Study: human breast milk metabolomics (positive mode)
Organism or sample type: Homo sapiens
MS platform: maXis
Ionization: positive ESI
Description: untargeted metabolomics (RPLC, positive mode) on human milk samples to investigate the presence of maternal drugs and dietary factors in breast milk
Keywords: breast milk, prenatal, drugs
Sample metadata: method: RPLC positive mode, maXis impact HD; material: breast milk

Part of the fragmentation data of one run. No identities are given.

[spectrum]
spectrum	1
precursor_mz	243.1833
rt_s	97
[79.052]=7
[81.070]=6
[84.080]=8
[95.081]=6
[102.091]=100
[103.096]=14
[121.107]=5
[123.117]=46
[128.107]=15
[184.171]=5

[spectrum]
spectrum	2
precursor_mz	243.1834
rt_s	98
[80.059]=3
[81.070]=7
[84.080]=7
[95.086]=6
[102.091]=100
[103.094]=5
[121.101]=3
[123.117]=25
[128.106]=7
[184.168]=5

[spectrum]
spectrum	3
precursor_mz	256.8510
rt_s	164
[81.068]=9
[84.081]=25
[99.044]=12
[101.022]=11
[102.092]=100
[123.117]=31
[128.107]=10
[145.049]=49
[202.108]=56
[203.110]=9

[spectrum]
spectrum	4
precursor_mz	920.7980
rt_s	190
[129.102]=71
[175.115]=100
[275.070]=60
[319.173]=88
[481.718]=63
[503.242]=57
[727.356]=60
[756.255]=58
[759.349]=57
[790.941]=59

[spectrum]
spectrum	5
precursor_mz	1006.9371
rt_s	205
[86.097]=62
[203.103]=62
[231.099]=96
[310.172]=70
[326.170]=100
[344.180]=71
[473.221]=49
[540.266]=79
[542.244]=76
[1006.939]=72

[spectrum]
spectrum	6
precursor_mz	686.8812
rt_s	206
[110.072]=60
[119.081]=57
[183.150]=93
[195.078]=36
[205.121]=35
[211.145]=40
[213.084]=37
[230.114]=100
[252.106]=43
[282.180]=46

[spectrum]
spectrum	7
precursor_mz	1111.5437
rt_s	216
[138.054]=8
[183.148]=22
[189.121]=12
[191.119]=8
[211.144]=39
[212.147]=8
[286.175]=100
[287.178]=25
[385.248]=10
[775.355]=9

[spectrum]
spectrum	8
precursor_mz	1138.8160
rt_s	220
[120.080]=4
[183.150]=18
[189.123]=7
[211.145]=19
[212.149]=7
[233.164]=6
[286.176]=100
[287.179]=15
[385.243]=7
[1138.823]=5

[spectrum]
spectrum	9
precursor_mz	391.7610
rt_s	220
[102.091]=100
[124.110]=18
[128.104]=12
[149.026]=12
[199.078]=11
[241.167]=19
[298.168]=22
[299.167]=19
[316.836]=10
[361.232]=13

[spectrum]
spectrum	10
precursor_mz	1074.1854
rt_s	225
[86.095]=6
[183.150]=25
[184.155]=3
[189.123]=9
[211.144]=27
[212.146]=6
[286.176]=100
[287.179]=18
[385.246]=8
[903.870]=3

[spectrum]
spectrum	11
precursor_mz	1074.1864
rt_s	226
[86.099]=30
[138.054]=29
[168.065]=28
[183.146]=27
[189.123]=26
[204.090]=21
[205.094]=19
[211.144]=24
[286.178]=100
[287.170]=25

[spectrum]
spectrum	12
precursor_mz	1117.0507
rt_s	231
[183.150]=12
[211.144]=24
[284.161]=7
[286.176]=100
[287.180]=14
[385.243]=11
[401.239]=8
[724.819]=7
[774.851]=8
[915.928]=8

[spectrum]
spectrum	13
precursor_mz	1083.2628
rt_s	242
[183.115]=74
[197.128]=81
[280.168]=90
[298.174]=93
[356.192]=65
[426.230]=100
[578.331]=61
[682.880]=66
[862.478]=93
[933.506]=74

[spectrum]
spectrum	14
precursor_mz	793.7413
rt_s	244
[183.150]=31
[197.131]=20
[213.086]=100
[230.109]=21
[284.122]=32
[339.202]=26
[443.140]=23
[514.174]=34
[763.927]=27
[764.429]=31

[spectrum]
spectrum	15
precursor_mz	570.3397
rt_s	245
[86.113]=13
[104.108]=45
[106.115]=15
[110.110]=11
[157.085]=12
[184.073]=100
[185.078]=15
[304.901]=11
[535.316]=12
[552.344]=11

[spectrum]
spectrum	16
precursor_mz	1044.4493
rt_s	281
[157.132]=31
[169.134]=45
[185.127]=33
[211.146]=33
[226.117]=40
[280.167]=44
[298.178]=32
[354.178]=100
[890.025]=34
[890.534]=34

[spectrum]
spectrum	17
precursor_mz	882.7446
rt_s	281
[110.072]=32
[115.085]=52
[129.103]=27
[169.100]=73
[183.150]=49
[209.094]=30
[226.119]=100
[268.164]=28
[339.204]=37
[473.244]=48

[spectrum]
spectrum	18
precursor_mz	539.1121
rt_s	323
[105.116]=6
[184.076]=17
[330.161]=8
[359.034]=9
[450.089]=10
[480.102]=13
[481.096]=11
[482.092]=13
[483.142]=5
[539.112]=100

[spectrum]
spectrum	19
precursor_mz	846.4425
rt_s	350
[119.086]=100
[120.088]=8
[129.054]=11
[135.081]=51
[147.067]=7
[281.138]=29
[415.211]=65
[416.214]=20
[433.249]=8
[437.193]=25

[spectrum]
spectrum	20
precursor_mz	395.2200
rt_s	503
[116.973]=79
[131.000]=34
[170.995]=46
[173.011]=41
[174.989]=100
[176.986]=38
[184.986]=41
[185.012]=43
[189.005]=72
[191.003]=37

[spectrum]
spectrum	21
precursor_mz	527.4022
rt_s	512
[99.117]=87
[102.067]=77
[155.095]=76
[163.149]=75
[168.060]=89
[184.890]=75
[289.161]=100
[393.212]=78
[419.226]=85
[474.400]=79

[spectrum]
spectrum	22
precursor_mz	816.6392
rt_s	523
[89.059]=4
[127.150]=4
[133.087]=8
[177.111]=10
[183.213]=7
[184.074]=100
[185.076]=13
[221.137]=10
[315.287]=5
[816.645]=5

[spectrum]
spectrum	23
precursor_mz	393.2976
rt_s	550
[142.974]=8
[149.024]=100
[165.095]=7
[167.030]=10
[174.988]=8
[184.072]=10
[189.010]=7
[190.015]=7
[281.167]=8
[393.297]=28

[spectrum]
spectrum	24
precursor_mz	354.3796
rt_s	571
[88.085]=8
[95.085]=7
[100.076]=8
[126.102]=8
[139.152]=8
[148.983]=9
[283.192]=7
[284.300]=36
[321.281]=8
[354.379]=100

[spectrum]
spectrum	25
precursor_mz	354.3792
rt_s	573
[102.095]=15
[107.087]=13
[150.065]=13
[172.087]=13
[181.126]=13
[182.133]=13
[272.251]=15
[284.305]=20
[352.365]=15
[354.378]=100

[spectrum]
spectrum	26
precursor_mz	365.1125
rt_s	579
[159.047]=10
[184.077]=18
[184.892]=16
[264.293]=10
[265.272]=10
[284.294]=11
[291.345]=9
[305.088]=13
[347.097]=11
[365.113]=100

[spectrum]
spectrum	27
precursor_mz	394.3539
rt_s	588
[134.099]=18
[135.102]=2
[251.173]=1
[252.182]=1
[322.258]=9
[323.266]=5
[324.273]=1
[355.250]=1
[356.270]=1
[394.354]=100

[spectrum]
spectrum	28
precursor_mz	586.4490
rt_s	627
[107.967]=15
[184.892]=10
[362.191]=21
[418.257]=59
[419.261]=16
[474.322]=100
[475.324]=62
[476.327]=10
[530.383]=50
[586.450]=26

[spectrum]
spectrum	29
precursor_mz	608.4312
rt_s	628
[74.894]=9
[178.137]=16
[263.238]=11
[264.249]=10
[331.232]=45
[332.234]=15
[341.203]=9
[373.241]=11
[606.447]=9
[608.430]=100

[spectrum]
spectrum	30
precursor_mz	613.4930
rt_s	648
[137.063]=16
[148.978]=11
[184.986]=11
[225.050]=13
[227.958]=12
[238.118]=11
[240.109]=11
[331.229]=76
[564.964]=12
[613.489]=100

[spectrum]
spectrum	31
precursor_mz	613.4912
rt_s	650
[193.009]=9
[215.169]=10
[302.816]=11
[331.229]=68
[332.233]=13
[487.334]=8
[545.336]=9
[611.409]=9
[611.530]=12
[613.492]=100

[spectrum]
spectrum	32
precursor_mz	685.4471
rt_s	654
[87.046]=7
[99.869]=4
[164.088]=5
[177.016]=4
[276.892]=5
[343.217]=4
[475.305]=5
[477.331]=4
[683.532]=4
[685.447]=100

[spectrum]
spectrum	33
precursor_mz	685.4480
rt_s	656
[495.271]=1
[496.281]=2
[497.282]=1
[498.291]=1
[552.344]=1
[553.349]=1
[608.402]=1
[609.407]=2
[665.471]=2
[685.448]=100

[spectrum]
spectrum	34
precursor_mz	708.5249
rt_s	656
[439.212]=18
[495.275]=95
[496.279]=28
[497.281]=8
[551.339]=100
[552.341]=32
[607.402]=83
[608.405]=35
[663.465]=60
[664.470]=28

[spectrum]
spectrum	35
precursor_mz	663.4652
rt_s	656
[383.145]=10
[439.211]=29
[495.275]=100
[496.280]=38
[551.336]=62
[552.342]=29
[553.346]=7
[607.402]=22
[608.402]=10
[663.458]=17

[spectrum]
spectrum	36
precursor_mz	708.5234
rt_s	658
[439.213]=24
[495.275]=86
[496.277]=35
[551.338]=100
[552.342]=36
[607.403]=77
[608.405]=50
[663.467]=58
[664.467]=42
[665.467]=17

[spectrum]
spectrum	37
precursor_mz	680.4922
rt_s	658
[439.210]=25
[495.274]=100
[496.277]=61
[496.335]=19
[551.339]=92
[552.338]=61
[607.402]=86
[608.403]=33
[663.467]=35
[665.481]=21

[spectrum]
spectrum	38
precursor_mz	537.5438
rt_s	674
[158.970]=6
[254.250]=6
[277.958]=5
[281.299]=14
[282.285]=100
[283.286]=28
[299.309]=39
[300.318]=10
[535.329]=10
[537.546]=6

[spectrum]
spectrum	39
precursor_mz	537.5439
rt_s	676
[49.051]=7
[158.972]=6
[163.076]=7
[254.250]=7
[281.302]=14
[282.283]=100
[283.287]=18
[299.310]=11
[371.266]=6
[535.336]=24

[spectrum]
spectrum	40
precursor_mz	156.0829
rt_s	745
[104.052]=9
[112.076]=7
[117.061]=11
[126.110]=8
[128.076]=21
[129.072]=9
[130.086]=8
[146.072]=7
[154.074]=7
[156.083]=100

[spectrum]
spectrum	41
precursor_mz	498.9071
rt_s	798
[90.976]=27
[124.095]=18
[153.051]=18
[158.965]=49
[191.031]=25
[195.108]=20
[226.956]=32
[325.162]=18
[363.180]=19
[365.109]=100

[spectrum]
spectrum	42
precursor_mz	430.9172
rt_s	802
[158.966]=39
[159.979]=11
[172.074]=15
[226.953]=14
[299.070]=12
[365.110]=100
[386.288]=11
[428.312]=11
[429.278]=22
[429.307]=19

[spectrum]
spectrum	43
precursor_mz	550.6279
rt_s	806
[158.968]=20
[162.998]=11
[213.013]=14
[215.133]=11
[226.930]=13
[312.266]=11
[345.204]=11
[504.310]=11
[548.606]=12
[550.627]=100

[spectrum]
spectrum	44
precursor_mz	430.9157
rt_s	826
[90.976]=22
[119.089]=12
[158.964]=99
[161.024]=11
[226.952]=20
[294.943]=11
[295.184]=12
[365.106]=100
[366.106]=13
[429.314]=14

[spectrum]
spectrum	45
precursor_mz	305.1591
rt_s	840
[91.057]=9
[104.053]=8
[168.040]=6
[169.991]=7
[170.944]=6
[212.241]=13
[263.256]=7
[303.142]=9
[303.292]=6
[305.158]=100

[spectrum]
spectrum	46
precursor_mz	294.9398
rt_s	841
[90.977]=100
[107.062]=22
[148.084]=18
[158.965]=58
[172.089]=57
[213.111]=14
[226.951]=16
[238.077]=13
[254.150]=17
[278.149]=13
